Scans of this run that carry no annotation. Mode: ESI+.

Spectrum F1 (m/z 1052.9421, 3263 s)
368.820 (I=14);
406.657 (I=18);
569.198 (I=12);
650.481 (I=11);
789.555 (I=12);
839.229 (I=11);
840.035 (I=12);
858.695 (I=10);
877.365 (I=14);
883.852 (I=13);
971.702 (I=11);
974.788 (I=19);
983.216 (I=10);
985.394 (I=18);
996.415 (I=38);
1002.270 (I=17);
1002.886 (I=13);
1009.441 (I=42);
1010.791 (I=25);
1012.337 (I=13);
1019.079 (I=29);
1024.748 (I=31);
1025.531 (I=25);
1026.780 (I=60);
1027.864 (I=56);
1029.201 (I=100);
1030.798 (I=19);
1031.496 (I=32);
1033.727 (I=47);
1035.089 (I=46);
1035.869 (I=15);
1037.357 (I=63);
1038.939 (I=13);
1045.093 (I=15);
1049.930 (I=16);
1051.144 (I=57)

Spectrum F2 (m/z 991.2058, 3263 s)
474.379 (I=21);
662.748 (I=34);
677.827 (I=19);
743.134 (I=19);
759.642 (I=22);
770.923 (I=22);
778.518 (I=21);
821.722 (I=29);
830.046 (I=52);
849.134 (I=19);
878.666 (I=18);
888.770 (I=24);
897.712 (I=18);
921.923 (I=19);
922.617 (I=39);
930.261 (I=23);
932.095 (I=47);
947.845 (I=39);
953.382 (I=45);
955.757 (I=85);
958.699 (I=27);
963.791 (I=23);
966.219 (I=22);
967.607 (I=53);
969.643 (I=19);
971.044 (I=52);
972.241 (I=65);
973.032 (I=38);
973.732 (I=89);
974.918 (I=21);
977.674 (I=21);
979.635 (I=23);
980.719 (I=74);
983.301 (I=29);
986.406 (I=32);
988.583 (I=100)

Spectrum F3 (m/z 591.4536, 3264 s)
131.113 (I=5);
133.063 (I=100);
134.089 (I=6);
175.137 (I=16);
177.055 (I=84);
178.130 (I=9);
219.165 (I=16);
221.095 (I=49);
222.227 (I=4);
223.242 (I=7);
263.098 (I=6);
265.216 (I=40);
283.222 (I=13);
309.238 (I=56);
310.172 (I=9);
311.357 (I=8);
327.276 (I=20);
353.223 (I=50);
354.277 (I=7);
371.302 (I=21);
397.188 (I=35);
398.253 (I=6);
399.383 (I=4);
415.441 (I=17);
441.357 (I=25);
459.474 (I=17);
460.510 (I=5);
485.381 (I=25);
486.334 (I=4);
503.423 (I=68);
504.521 (I=20);
529.393 (I=9);
547.410 (I=72);
548.504 (I=19);
573.392 (I=23);
574.389 (I=9)

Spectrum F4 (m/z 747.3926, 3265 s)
177.157 (I=11);
207.814 (I=4);
221.263 (I=14);
229.798 (I=9);
251.933 (I=10);
265.160 (I=9);
282.282 (I=6);
295.737 (I=6);
309.190 (I=7);
326.305 (I=6);
339.271 (I=8);
353.250 (I=6);
355.044 (I=8);
377.430 (I=5);
383.357 (I=6);
398.697 (I=8);
399.473 (I=5);
420.840 (I=7);
442.665 (I=5);
515.795 (I=6);
550.509 (I=5);
604.559 (I=6);
613.141 (I=43);
614.139 (I=8);
619.042 (I=4);
672.243 (I=4);
694.076 (I=7);
694.861 (I=7);
716.047 (I=9);
716.758 (I=9);
723.592 (I=4);
728.845 (I=4);
730.203 (I=6);
738.296 (I=100);
739.247 (I=15);
745.694 (I=4)

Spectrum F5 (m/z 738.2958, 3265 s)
177.224 (I=11);
221.111 (I=22);
251.802 (I=42);
273.771 (I=16);
295.107 (I=9);
295.884 (I=24);
309.276 (I=14);
317.730 (I=10);
327.362 (I=9);
339.291 (I=23);
353.249 (I=22);
354.728 (I=24);
355.376 (I=9);
370.326 (I=8);
376.963 (I=23);
383.371 (I=20);
397.262 (I=10);
398.738 (I=25);
427.038 (I=13);
445.744 (I=21);
471.067 (I=9);
485.254 (I=11);
494.125 (I=13);
506.289 (I=11);
515.328 (I=10);
590.335 (I=8);
591.795 (I=14);
594.790 (I=8);
603.908 (I=9);
613.130 (I=100);
638.749 (I=10);
672.004 (I=9);
684.625 (I=18);
694.269 (I=37);
704.919 (I=11);
716.282 (I=39)

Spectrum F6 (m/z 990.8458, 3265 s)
406.425 (I=18);
415.421 (I=18);
441.734 (I=17);
575.475 (I=17);
649.730 (I=13);
653.365 (I=12);
691.680 (I=15);
717.797 (I=30);
745.960 (I=11);
780.353 (I=19);
860.661 (I=14);
888.637 (I=12);
891.618 (I=13);
898.102 (I=20);
919.742 (I=19);
920.695 (I=12);
927.213 (I=19);
931.960 (I=55);
933.010 (I=56);
933.705 (I=28);
935.530 (I=35);
951.638 (I=17);
953.647 (I=16);
954.270 (I=19);
954.977 (I=30);
955.643 (I=58);
956.252 (I=100);
963.747 (I=15);
967.163 (I=13);
968.140 (I=13);
971.909 (I=54);
972.912 (I=24);
973.957 (I=16);
975.952 (I=15);
979.773 (I=35);
988.909 (I=37)

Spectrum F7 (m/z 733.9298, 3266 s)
177.185 (I=15);
221.260 (I=18);
243.040 (I=7);
251.788 (I=19);
265.110 (I=12);
273.894 (I=18);
295.725 (I=6);
309.274 (I=12);
313.322 (I=15);
317.778 (I=11);
319.658 (I=11);
326.292 (I=11);
341.950 (I=20);
357.194 (I=19);
363.979 (I=24);
385.759 (I=21);
407.772 (I=10);
524.539 (I=7);
562.014 (I=7);
568.555 (I=7);
590.918 (I=7);
612.895 (I=43);
613.714 (I=40);
659.698 (I=7);
672.028 (I=7);
681.141 (I=19);
681.949 (I=8);
703.036 (I=13);
703.785 (I=15);
714.888 (I=9);
715.794 (I=10);
716.488 (I=8);
717.213 (I=12);
723.370 (I=7);
725.203 (I=100);
726.324 (I=13)

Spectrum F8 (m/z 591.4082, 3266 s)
134.096 (I=4);
161.149 (I=4);
175.129 (I=16);
177.168 (I=100);
219.196 (I=10);
221.145 (I=51);
222.255 (I=5);
223.282 (I=11);
263.230 (I=4);
265.183 (I=53);
266.242 (I=6);
267.320 (I=11);
283.333 (I=8);
309.227 (I=60);
310.153 (I=7);
311.180 (I=6);
327.381 (I=18);
353.252 (I=45);
354.257 (I=6);
355.279 (I=4);
371.348 (I=16);
397.347 (I=42);
398.448 (I=6);
415.367 (I=15);
441.252 (I=23);
442.377 (I=5);
459.318 (I=27);
485.278 (I=25);
486.338 (I=6);
503.340 (I=70);
504.465 (I=12);
529.406 (I=6);
547.416 (I=77);
548.476 (I=17);
573.416 (I=26);
574.279 (I=6)

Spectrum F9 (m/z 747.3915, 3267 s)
221.275 (I=17);
251.790 (I=10);
265.127 (I=8);
295.749 (I=6);
309.190 (I=5);
317.844 (I=5);
326.377 (I=6);
353.278 (I=6);
355.148 (I=7);
377.104 (I=9);
378.281 (I=4);
383.400 (I=10);
397.403 (I=7);
398.951 (I=11);
400.086 (I=5);
420.988 (I=5);
441.506 (I=4);
515.694 (I=6);
516.551 (I=3);
604.780 (I=5);
613.160 (I=51);
614.141 (I=9);
684.711 (I=4);
685.545 (I=4);
694.034 (I=7);
694.770 (I=12);
696.579 (I=4);
716.027 (I=11);
717.444 (I=7);
729.195 (I=9);
730.184 (I=9);
737.583 (I=9);
738.316 (I=100);
739.124 (I=15);
739.828 (I=4);
745.797 (I=6)

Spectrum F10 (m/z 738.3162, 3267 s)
207.753 (I=13);
251.763 (I=30);
265.268 (I=35);
273.711 (I=13);
277.182 (I=14);
282.197 (I=16);
295.152 (I=9);
295.926 (I=27);
327.271 (I=14);
337.359 (I=10);
354.826 (I=26);
376.736 (I=14);
398.948 (I=16);
420.812 (I=15);
476.668 (I=9);
483.231 (I=9);
515.949 (I=15);
529.306 (I=9);
534.816 (I=9);
559.405 (I=11);
594.475 (I=15);
597.266 (I=12);
613.107 (I=100);
614.137 (I=12);
627.755 (I=29);
640.918 (I=12);
650.913 (I=18);
652.549 (I=9);
661.931 (I=9);
663.276 (I=15);
682.531 (I=13);
693.995 (I=41);
696.592 (I=18);
716.074 (I=20);
720.405 (I=10);
726.833 (I=9)

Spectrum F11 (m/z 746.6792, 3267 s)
177.145 (I=20);
199.167 (I=12);
221.274 (I=26);
229.742 (I=14);
251.739 (I=21);
265.171 (I=20);
273.766 (I=20);
282.152 (I=10);
309.168 (I=17);
317.896 (I=11);
326.344 (I=9);
353.248 (I=14);
354.436 (I=9);
355.080 (I=18);
376.771 (I=16);
383.388 (I=17);
397.237 (I=9);
398.950 (I=19);
427.936 (I=9);
442.710 (I=9);
493.572 (I=9);
550.526 (I=9);
559.636 (I=12);
603.625 (I=10);
604.518 (I=12);
613.149 (I=100);
614.200 (I=26);
647.797 (I=8);
672.394 (I=8);
685.148 (I=9);
694.358 (I=26);
716.330 (I=29);
723.473 (I=12);
729.325 (I=16);
730.296 (I=15);
738.218 (I=94)

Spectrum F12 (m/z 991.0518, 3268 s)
606.419 (I=27);
679.301 (I=22);
698.494 (I=22);
710.610 (I=22);
720.794 (I=28);
745.200 (I=29);
752.715 (I=35);
847.490 (I=59);
848.640 (I=23);
853.266 (I=21);
867.763 (I=37);
898.721 (I=30);
908.540 (I=31);
921.613 (I=85);
929.651 (I=33);
930.479 (I=38);
932.768 (I=65);
936.726 (I=27);
943.222 (I=34);
944.901 (I=21);
945.900 (I=71);
948.656 (I=57);
951.371 (I=31);
955.202 (I=47);
957.372 (I=77);
959.607 (I=61);
964.155 (I=71);
969.839 (I=36);
971.954 (I=42);
973.065 (I=100);
973.968 (I=91);
974.916 (I=61);
979.649 (I=27);
982.878 (I=51);
986.155 (I=50);
988.467 (I=41)

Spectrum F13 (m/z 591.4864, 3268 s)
131.054 (I=5);
175.215 (I=18);
177.159 (I=100);
178.199 (I=6);
219.227 (I=14);
221.177 (I=50);
222.089 (I=4);
223.245 (I=10);
263.162 (I=4);
265.294 (I=50);
266.277 (I=4);
267.300 (I=10);
283.266 (I=14);
309.276 (I=63);
310.385 (I=8);
327.326 (I=20);
353.309 (I=52);
354.325 (I=8);
355.381 (I=5);
371.371 (I=16);
397.247 (I=44);
398.364 (I=8);
415.325 (I=13);
441.374 (I=34);
442.450 (I=4);
459.511 (I=26);
460.563 (I=3);
485.430 (I=29);
486.399 (I=5);
503.433 (I=68);
504.478 (I=15);
529.429 (I=9);
547.461 (I=83);
548.517 (I=18);
573.314 (I=26);
574.525 (I=7)

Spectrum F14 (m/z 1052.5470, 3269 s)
685.639 (I=11);
814.591 (I=10);
827.570 (I=11);
839.545 (I=21);
878.626 (I=12);
912.519 (I=12);
916.073 (I=14);
948.531 (I=11);
983.394 (I=12);
984.665 (I=19);
986.195 (I=14);
990.880 (I=15);
996.741 (I=28);
1010.667 (I=17);
1014.018 (I=19);
1016.866 (I=22);
1018.659 (I=38);
1019.521 (I=13);
1020.733 (I=12);
1021.918 (I=12);
1023.779 (I=50);
1026.234 (I=20);
1027.186 (I=16);
1028.805 (I=40);
1029.669 (I=31);
1031.333 (I=42);
1032.247 (I=13);
1032.855 (I=27);
1033.515 (I=19);
1035.365 (I=22);
1036.413 (I=23);
1038.104 (I=14);
1042.432 (I=12);
1048.432 (I=24);
1050.095 (I=99);
1051.037 (I=100)

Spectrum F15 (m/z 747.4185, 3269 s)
177.194 (I=8);
208.040 (I=4);
221.122 (I=10);
265.119 (I=7);
274.295 (I=4);
295.676 (I=6);
309.292 (I=8);
317.872 (I=5);
326.354 (I=4);
339.222 (I=7);
353.273 (I=5);
354.933 (I=6);
377.012 (I=8);
383.357 (I=11);
397.397 (I=5);
398.969 (I=8);
515.520 (I=5);
550.450 (I=4);
553.214 (I=5);
559.787 (I=4);
582.027 (I=3);
604.385 (I=3);
613.132 (I=35);
614.096 (I=9);
641.039 (I=4);
647.451 (I=3);
685.024 (I=4);
694.264 (I=16);
694.975 (I=6);
716.027 (I=6);
716.805 (I=9);
729.718 (I=10);
737.116 (I=3);
738.245 (I=100);
739.108 (I=15);
745.698 (I=5)

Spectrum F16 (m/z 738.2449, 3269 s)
208.110 (I=8);
221.211 (I=31);
223.214 (I=7);
265.320 (I=15);
273.857 (I=18);
282.339 (I=6);
295.766 (I=13);
308.982 (I=9);
326.117 (I=7);
338.157 (I=7);
339.310 (I=21);
354.683 (I=9);
370.401 (I=8);
376.758 (I=18);
388.371 (I=6);
398.821 (I=9);
416.407 (I=9);
451.467 (I=6);
465.088 (I=7);
471.796 (I=10);
489.375 (I=6);
506.486 (I=7);
515.607 (I=8);
525.069 (I=6);
552.924 (I=10);
597.645 (I=9);
604.578 (I=19);
613.121 (I=100);
614.026 (I=15);
618.718 (I=8);
652.526 (I=13);
653.462 (I=6);
672.136 (I=8);
693.920 (I=16);
694.758 (I=5);
716.110 (I=31)

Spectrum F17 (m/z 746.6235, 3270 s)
177.209 (I=25);
221.148 (I=27);
251.770 (I=30);
265.119 (I=24);
275.083 (I=10);
282.226 (I=18);
295.714 (I=29);
309.178 (I=15);
326.330 (I=13);
339.339 (I=25);
353.179 (I=23);
355.118 (I=17);
361.882 (I=9);
377.014 (I=20);
383.252 (I=27);
398.710 (I=19);
406.425 (I=11);
485.524 (I=9);
550.621 (I=10);
559.599 (I=11);
604.607 (I=11);
613.133 (I=100);
614.074 (I=23);
619.081 (I=11);
638.711 (I=10);
647.475 (I=11);
663.190 (I=10);
685.072 (I=12);
694.405 (I=22);
715.988 (I=24);
716.601 (I=19);
717.244 (I=11);
729.224 (I=20);
730.196 (I=13);
735.727 (I=20);
738.280 (I=90)

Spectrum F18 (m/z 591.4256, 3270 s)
133.120 (I=100);
161.139 (I=6);
175.157 (I=14);
219.081 (I=10);
221.123 (I=48);
222.253 (I=7);
263.217 (I=3);
265.101 (I=50);
266.145 (I=6);
267.312 (I=10);
283.293 (I=12);
309.195 (I=57);
310.204 (I=10);
311.282 (I=7);
328.408 (I=3);
353.287 (I=42);
354.255 (I=6);
355.365 (I=6);
371.329 (I=16);
397.386 (I=35);
398.351 (I=7);
399.267 (I=3);
415.334 (I=18);
441.281 (I=25);
442.398 (I=6);
459.365 (I=23);
460.415 (I=3);
485.371 (I=27);
486.367 (I=7);
503.409 (I=69);
504.459 (I=12);
529.364 (I=13);
547.442 (I=68);
548.526 (I=18);
573.423 (I=24);
574.465 (I=7)

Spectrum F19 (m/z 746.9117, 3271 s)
177.095 (I=22);
199.247 (I=9);
229.762 (I=22);
243.180 (I=10);
251.768 (I=29);
265.171 (I=25);
273.884 (I=25);
282.242 (I=10);
309.357 (I=18);
326.324 (I=12);
339.309 (I=22);
353.199 (I=17);
377.034 (I=23);
383.383 (I=23);
397.162 (I=10);
398.696 (I=19);
406.413 (I=10);
420.882 (I=12);
472.018 (I=12);
515.677 (I=17);
559.653 (I=10);
574.846 (I=10);
596.998 (I=10);
604.335 (I=11);
612.971 (I=75);
613.646 (I=47);
663.035 (I=9);
694.218 (I=24);
695.253 (I=15);
716.048 (I=18);
716.801 (I=26);
723.608 (I=9);
729.546 (I=25);
730.731 (I=10);
738.007 (I=100);
738.816 (I=44)

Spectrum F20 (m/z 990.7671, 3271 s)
237.114 (I=18);
373.012 (I=18);
406.489 (I=45);
574.592 (I=19);
586.701 (I=26);
660.460 (I=24);
687.561 (I=24);
703.556 (I=24);
713.630 (I=30);
718.955 (I=22);
779.691 (I=30);
790.942 (I=17);
817.536 (I=35);
870.166 (I=19);
871.238 (I=22);
878.586 (I=27);
891.404 (I=25);
906.227 (I=19);
930.144 (I=49);
932.703 (I=33);
933.565 (I=64);
937.055 (I=32);
942.634 (I=23);
946.709 (I=22);
947.573 (I=19);
951.227 (I=17);
953.819 (I=25);
957.316 (I=100);
971.145 (I=37);
972.127 (I=99);
973.843 (I=18);
974.627 (I=21);
982.100 (I=93);
983.573 (I=21);
986.438 (I=52);
989.187 (I=79)

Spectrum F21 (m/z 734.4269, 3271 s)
177.181 (I=7);
221.229 (I=13);
229.884 (I=7);
265.129 (I=7);
273.914 (I=8);
282.312 (I=5);
309.301 (I=6);
313.346 (I=5);
317.859 (I=4);
319.827 (I=6);
326.245 (I=5);
341.836 (I=9);
353.299 (I=7);
357.380 (I=11);
358.334 (I=3);
363.983 (I=12);
385.797 (I=10);
407.842 (I=7);
524.553 (I=3);
568.758 (I=5);
591.562 (I=4);
604.229 (I=4);
605.473 (I=4);
612.884 (I=26);
613.606 (I=24);
672.089 (I=4);
681.250 (I=10);
682.297 (I=3);
696.643 (I=4);
703.076 (I=8);
703.874 (I=8);
715.419 (I=7);
716.117 (I=4);
716.881 (I=6);
725.216 (I=100);
726.267 (I=11)

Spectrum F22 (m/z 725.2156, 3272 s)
177.143 (I=8);
221.169 (I=31);
243.267 (I=10);
251.741 (I=49);
282.275 (I=17);
309.359 (I=10);
313.379 (I=17);
319.890 (I=10);
327.245 (I=7);
341.871 (I=24);
353.365 (I=11);
357.042 (I=14);
363.700 (I=27);
364.317 (I=8);
384.034 (I=10);
385.754 (I=26);
388.469 (I=9);
399.340 (I=10);
429.937 (I=9);
463.374 (I=8);
473.926 (I=13);
480.353 (I=8);
546.828 (I=8);
561.794 (I=13);
568.609 (I=9);
581.889 (I=7);
604.519 (I=10);
613.106 (I=100);
627.804 (I=13);
637.253 (I=10);
672.119 (I=10);
681.060 (I=34);
681.714 (I=23);
703.052 (I=37);
705.355 (I=14);
715.264 (I=11)

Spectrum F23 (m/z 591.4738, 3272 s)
131.142 (I=6);
133.168 (I=100);
134.126 (I=6);
175.206 (I=17);
177.163 (I=98);
178.155 (I=6);
219.248 (I=10);
221.142 (I=52);
223.263 (I=13);
263.235 (I=4);
265.176 (I=58);
266.251 (I=5);
267.260 (I=11);
309.224 (I=52);
310.302 (I=5);
311.360 (I=9);
327.305 (I=20);
353.310 (I=50);
354.277 (I=8);
371.334 (I=17);
397.200 (I=43);
398.254 (I=4);
415.367 (I=15);
416.386 (I=4);
441.279 (I=25);
459.424 (I=26);
460.485 (I=5);
485.461 (I=33);
486.332 (I=5);
503.378 (I=65);
504.498 (I=16);
529.508 (I=8);
547.394 (I=83);
548.518 (I=15);
573.454 (I=28);
574.541 (I=5)

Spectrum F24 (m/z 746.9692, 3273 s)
177.080 (I=21);
221.193 (I=25);
229.836 (I=17);
251.805 (I=13);
265.241 (I=21);
282.172 (I=10);
309.272 (I=19);
317.819 (I=7);
326.232 (I=8);
327.358 (I=8);
339.340 (I=16);
340.289 (I=7);
353.190 (I=10);
354.807 (I=17);
376.797 (I=18);
377.715 (I=7);
397.311 (I=8);
398.814 (I=15);
406.430 (I=7);
420.747 (I=13);
591.171 (I=8);
594.674 (I=7);
612.927 (I=46);
613.616 (I=38);
685.172 (I=8);
691.507 (I=8);
694.232 (I=27);
696.525 (I=7);
716.360 (I=25);
723.630 (I=8);
729.787 (I=26);
735.669 (I=9);
736.805 (I=9);
738.043 (I=100);
738.817 (I=47);
744.536 (I=8)

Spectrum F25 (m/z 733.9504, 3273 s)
177.156 (I=18);
221.224 (I=18);
229.818 (I=16);
265.270 (I=14);
273.787 (I=16);
282.329 (I=9);
295.785 (I=10);
309.225 (I=12);
313.224 (I=13);
319.964 (I=10);
326.280 (I=7);
342.021 (I=18);
353.242 (I=10);
357.258 (I=12);
363.982 (I=22);
385.958 (I=18);
397.229 (I=8);
407.826 (I=9);
427.665 (I=6);
524.535 (I=6);
537.795 (I=8);
568.599 (I=7);
604.376 (I=9);
613.012 (I=53);
613.683 (I=29);
614.802 (I=6);
672.123 (I=11);
681.077 (I=15);
681.825 (I=11);
703.276 (I=18);
715.722 (I=10);
716.461 (I=6);
717.096 (I=6);
723.673 (I=7);
725.206 (I=100);
726.190 (I=10)

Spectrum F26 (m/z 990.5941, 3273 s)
280.761 (I=19);
349.062 (I=10);
406.499 (I=54);
645.525 (I=15);
661.927 (I=19);
680.639 (I=11);
690.372 (I=17);
705.527 (I=17);
715.715 (I=10);
717.843 (I=15);
734.700 (I=13);
789.797 (I=23);
793.728 (I=10);
852.883 (I=11);
860.326 (I=27);
864.096 (I=13);
878.332 (I=22);
886.924 (I=13);
908.704 (I=11);
930.504 (I=11);
932.717 (I=25);
941.473 (I=17);
942.143 (I=23);
943.575 (I=18);
948.129 (I=12);
950.232 (I=35);
955.059 (I=22);
971.448 (I=100);
973.047 (I=19);
974.524 (I=16);
978.262 (I=21);
979.126 (I=15);
983.760 (I=20);
984.409 (I=40);
988.485 (I=61);
990.594 (I=15)

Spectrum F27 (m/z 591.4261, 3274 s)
134.176 (I=6);
161.164 (I=3);
175.196 (I=17);
177.157 (I=100);
178.215 (I=4);
219.147 (I=12);
221.266 (I=58);
223.269 (I=12);
265.246 (I=52);
267.316 (I=12);
283.267 (I=14);
309.196 (I=56);
310.267 (I=8);
311.282 (I=9);
327.265 (I=27);
353.282 (I=56);
354.259 (I=8);
355.285 (I=8);
371.392 (I=25);
397.352 (I=46);
398.395 (I=8);
399.450 (I=5);
415.386 (I=14);
441.469 (I=25);
442.440 (I=4);
459.434 (I=27);
460.437 (I=7);
485.342 (I=37);
486.457 (I=6);
503.335 (I=78);
504.404 (I=20);
529.321 (I=9);
547.335 (I=83);
548.387 (I=22);
573.368 (I=28);
574.426 (I=9)

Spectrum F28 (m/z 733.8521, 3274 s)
177.167 (I=21);
221.182 (I=22);
265.225 (I=21);
273.782 (I=16);
282.293 (I=8);
295.826 (I=16);
309.248 (I=18);
313.258 (I=20);
317.858 (I=9);
320.289 (I=8);
326.326 (I=8);
341.772 (I=23);
353.251 (I=8);
357.314 (I=27);
363.812 (I=19);
385.988 (I=22);
407.666 (I=7);
480.578 (I=7);
494.007 (I=9);
515.907 (I=7);
524.548 (I=11);
537.947 (I=11);
568.675 (I=10);
613.191 (I=91);
614.139 (I=12);
628.002 (I=8);
659.355 (I=11);
680.893 (I=16);
681.737 (I=20);
703.287 (I=34);
714.988 (I=11);
715.620 (I=9);
716.393 (I=19);
717.346 (I=9);
725.082 (I=100);
725.700 (I=41)

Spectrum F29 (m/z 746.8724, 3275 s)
177.138 (I=18);
221.127 (I=23);
229.812 (I=17);
265.181 (I=16);
273.840 (I=19);
282.315 (I=9);
309.289 (I=13);
317.731 (I=14);
326.246 (I=10);
339.304 (I=21);
353.255 (I=10);
354.686 (I=13);
376.968 (I=16);
383.206 (I=17);
397.259 (I=10);
399.481 (I=10);
427.678 (I=8);
449.955 (I=8);
538.376 (I=11);
550.567 (I=9);
551.689 (I=8);
559.487 (I=8);
604.481 (I=8);
612.919 (I=53);
613.647 (I=49);
640.861 (I=10);
684.766 (I=8);
694.283 (I=26);
695.278 (I=9);
696.427 (I=10);
716.449 (I=29);
717.352 (I=13);
729.642 (I=17);
735.807 (I=9);
738.000 (I=100);
738.799 (I=47)

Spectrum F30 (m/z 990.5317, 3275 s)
406.464 (I=98);
546.633 (I=36);
577.518 (I=26);
699.333 (I=33);
709.745 (I=37);
712.647 (I=65);
743.125 (I=59);
775.560 (I=26);
776.909 (I=46);
777.834 (I=33);
805.766 (I=29);
825.842 (I=65);
844.858 (I=36);
874.709 (I=29);
881.679 (I=55);
889.950 (I=37);
897.560 (I=56);
910.064 (I=27);
913.794 (I=33);
925.819 (I=49);
929.434 (I=27);
936.090 (I=37);
936.884 (I=55);
938.477 (I=35);
951.845 (I=27);
955.175 (I=86);
956.014 (I=34);
961.880 (I=57);
966.895 (I=60);
971.024 (I=35);
972.104 (I=28);
972.836 (I=51);
973.640 (I=43);
977.073 (I=61);
983.210 (I=31);
988.040 (I=100)

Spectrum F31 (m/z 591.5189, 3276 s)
131.172 (I=9);
133.113 (I=100);
134.117 (I=6);
175.196 (I=18);
177.216 (I=98);
219.204 (I=13);
221.198 (I=56);
223.143 (I=12);
263.190 (I=8);
265.247 (I=62);
266.256 (I=9);
267.263 (I=11);
283.156 (I=15);
309.204 (I=61);
310.164 (I=4);
311.308 (I=8);
327.353 (I=18);
353.304 (I=61);
354.374 (I=10);
355.366 (I=6);
371.315 (I=16);
397.241 (I=40);
398.224 (I=11);
415.443 (I=15);
441.280 (I=26);
442.338 (I=5);
459.368 (I=26);
485.375 (I=35);
486.452 (I=4);
503.438 (I=80);
504.489 (I=19);
529.338 (I=9);
547.368 (I=90);
548.469 (I=18);
573.297 (I=28);
574.461 (I=7)

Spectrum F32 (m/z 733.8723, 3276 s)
177.117 (I=16);
199.099 (I=10);
221.270 (I=27);
251.767 (I=21);
265.220 (I=19);
273.783 (I=25);
282.297 (I=12);
295.796 (I=18);
309.149 (I=16);
313.248 (I=22);
317.696 (I=9);
319.966 (I=14);
342.046 (I=38);
353.233 (I=14);
357.368 (I=23);
363.727 (I=30);
370.375 (I=10);
385.992 (I=23);
407.839 (I=18);
516.026 (I=9);
524.621 (I=9);
568.411 (I=8);
569.242 (I=9);
590.856 (I=8);
605.456 (I=8);
613.179 (I=100);
614.086 (I=20);
627.963 (I=8);
681.024 (I=16);
681.703 (I=20);
703.354 (I=32);
715.223 (I=9);
716.343 (I=23);
717.174 (I=8);
725.062 (I=89);
725.678 (I=52)

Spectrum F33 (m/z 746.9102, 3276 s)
177.193 (I=25);
199.163 (I=11);
221.182 (I=33);
229.769 (I=14);
251.853 (I=33);
265.149 (I=16);
282.292 (I=11);
309.253 (I=15);
353.173 (I=14);
354.777 (I=15);
376.928 (I=22);
383.336 (I=18);
384.238 (I=9);
397.364 (I=11);
398.868 (I=17);
406.174 (I=18);
421.135 (I=12);
515.803 (I=9);
550.603 (I=11);
559.346 (I=9);
613.183 (I=84);
614.046 (I=19);
619.110 (I=11);
685.140 (I=10);
693.941 (I=13);
694.912 (I=18);
716.017 (I=16);
723.324 (I=15);
726.938 (I=10);
727.871 (I=9);
729.159 (I=21);
730.142 (I=14);
735.414 (I=10);
738.070 (I=100);
738.673 (I=38);
739.480 (I=11)

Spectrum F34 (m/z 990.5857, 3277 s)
406.497 (I=18);
688.996 (I=12);
692.352 (I=27);
712.136 (I=20);
717.312 (I=15);
737.688 (I=10);
747.923 (I=17);
762.540 (I=23);
816.970 (I=10);
823.747 (I=17);
856.856 (I=9);
878.816 (I=10);
887.142 (I=9);
896.877 (I=15);
921.653 (I=16);
923.112 (I=11);
926.421 (I=16);
928.893 (I=10);
939.336 (I=26);
947.642 (I=25);
951.154 (I=22);
955.723 (I=28);
956.406 (I=31);
957.290 (I=32);
960.371 (I=11);
963.985 (I=12);
968.286 (I=11);
971.141 (I=44);
972.039 (I=10);
973.497 (I=100);
976.260 (I=25);
977.836 (I=24);
980.830 (I=30);
981.907 (I=12);
986.783 (I=17);
988.865 (I=49)

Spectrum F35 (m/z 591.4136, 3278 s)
133.170 (I=100);
134.126 (I=6);
161.195 (I=6);
175.179 (I=21);
178.162 (I=7);
219.112 (I=15);
221.165 (I=69);
223.241 (I=11);
263.202 (I=6);
265.224 (I=53);
266.314 (I=6);
283.212 (I=16);
309.153 (I=65);
310.225 (I=7);
311.377 (I=7);
327.340 (I=23);
353.290 (I=59);
354.337 (I=10);
355.392 (I=11);
371.401 (I=21);
397.302 (I=45);
398.310 (I=10);
415.432 (I=21);
441.338 (I=34);
442.424 (I=6);
459.394 (I=29);
460.462 (I=6);
485.326 (I=35);
486.410 (I=5);
503.298 (I=81);
504.464 (I=19);
529.377 (I=9);
547.373 (I=84);
548.289 (I=29);
573.421 (I=30);
574.402 (I=8)

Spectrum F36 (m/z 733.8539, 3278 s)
177.173 (I=24);
199.238 (I=12);
221.137 (I=27);
243.251 (I=9);
265.211 (I=22);
273.873 (I=21);
282.346 (I=12);
309.275 (I=21);
313.257 (I=22);
317.765 (I=11);
319.820 (I=17);
326.197 (I=12);
341.978 (I=27);
353.398 (I=17);
357.190 (I=27);
363.980 (I=31);
386.046 (I=20);
397.340 (I=11);
568.691 (I=10);
569.669 (I=9);
604.329 (I=9);
612.898 (I=62);
613.673 (I=57);
614.875 (I=8);
659.257 (I=12);
672.656 (I=10);
681.048 (I=23);
681.670 (I=10);
696.536 (I=9);
703.321 (I=41);
715.233 (I=14);
716.283 (I=15);
717.027 (I=15);
724.990 (I=100);
725.616 (I=55);
726.230 (I=10)

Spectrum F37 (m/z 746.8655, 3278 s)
177.203 (I=26);
221.272 (I=26);
265.279 (I=18);
273.869 (I=21);
309.363 (I=18);
317.940 (I=11);
326.364 (I=9);
339.310 (I=18);
353.355 (I=10);
355.108 (I=14);
361.881 (I=9);
376.939 (I=22);
383.374 (I=20);
384.308 (I=9);
397.195 (I=13);
398.736 (I=24);
515.940 (I=14);
550.589 (I=10);
569.288 (I=10);
594.486 (I=11);
604.448 (I=9);
612.910 (I=57);
613.615 (I=55);
647.312 (I=9);
685.033 (I=14);
694.197 (I=37);
695.225 (I=14);
716.304 (I=33);
717.225 (I=9);
723.598 (I=11);
728.713 (I=10);
729.396 (I=14);
730.008 (I=15);
735.567 (I=10);
738.018 (I=100);
738.776 (I=40)

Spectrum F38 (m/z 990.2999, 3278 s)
371.195 (I=15);
406.360 (I=61);
602.588 (I=18);
653.632 (I=22);
663.670 (I=20);
666.780 (I=17);
676.650 (I=21);
677.767 (I=24);
691.974 (I=28);
709.577 (I=30);
769.440 (I=17);
783.119 (I=31);
814.689 (I=17);
821.409 (I=16);
829.834 (I=23);
845.128 (I=31);
852.172 (I=30);
866.139 (I=15);
891.006 (I=17);
901.741 (I=17);
923.668 (I=28);
925.702 (I=30);
929.585 (I=22);
932.991 (I=31);
950.630 (I=67);
955.380 (I=98);
956.059 (I=33);
960.597 (I=19);
961.902 (I=19);
966.562 (I=23);
970.749 (I=22);
971.874 (I=25);
973.640 (I=31);
974.701 (I=47);
977.867 (I=23);
987.694 (I=100)

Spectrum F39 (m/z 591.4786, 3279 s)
133.095 (I=88);
134.166 (I=5);
175.206 (I=14);
177.147 (I=100);
219.188 (I=10);
221.219 (I=53);
222.222 (I=5);
223.280 (I=10);
265.236 (I=50);
266.261 (I=5);
267.309 (I=8);
283.240 (I=14);
309.244 (I=54);
310.261 (I=8);
311.307 (I=6);
327.331 (I=13);
353.220 (I=51);
354.234 (I=7);
355.282 (I=6);
371.291 (I=20);
397.267 (I=40);
398.250 (I=9);
399.277 (I=4);
415.331 (I=15);
441.286 (I=22);
459.370 (I=17);
460.461 (I=5);
485.338 (I=18);
486.380 (I=7);
503.460 (I=69);
504.517 (I=19);
529.394 (I=10);
547.424 (I=68);
548.510 (I=17);
573.337 (I=34);
574.400 (I=8)

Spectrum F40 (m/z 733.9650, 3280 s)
207.800 (I=5);
221.144 (I=16);
222.007 (I=5);
243.208 (I=5);
265.240 (I=8);
295.819 (I=12);
309.255 (I=9);
313.351 (I=14);
319.794 (I=7);
326.401 (I=6);
339.716 (I=4);
342.057 (I=20);
353.364 (I=5);
357.292 (I=13);
363.710 (I=17);
364.650 (I=5);
385.946 (I=19);
406.255 (I=8);
452.102 (I=5);
480.494 (I=5);
516.049 (I=5);
603.837 (I=4);
605.753 (I=5);
613.114 (I=60);
614.112 (I=9);
628.175 (I=5);
659.105 (I=9);
680.948 (I=10);
681.604 (I=9);
703.226 (I=21);
715.067 (I=6);
715.854 (I=7);
716.781 (I=13);
723.423 (I=5);
725.208 (I=100);
726.174 (I=7)

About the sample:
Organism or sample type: Natrarchaeobius chitinivorans
Acquired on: LTQ XL
Sample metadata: material: archaeal biomass lipid extract; setting: hypersaline lake isolate
Dataset: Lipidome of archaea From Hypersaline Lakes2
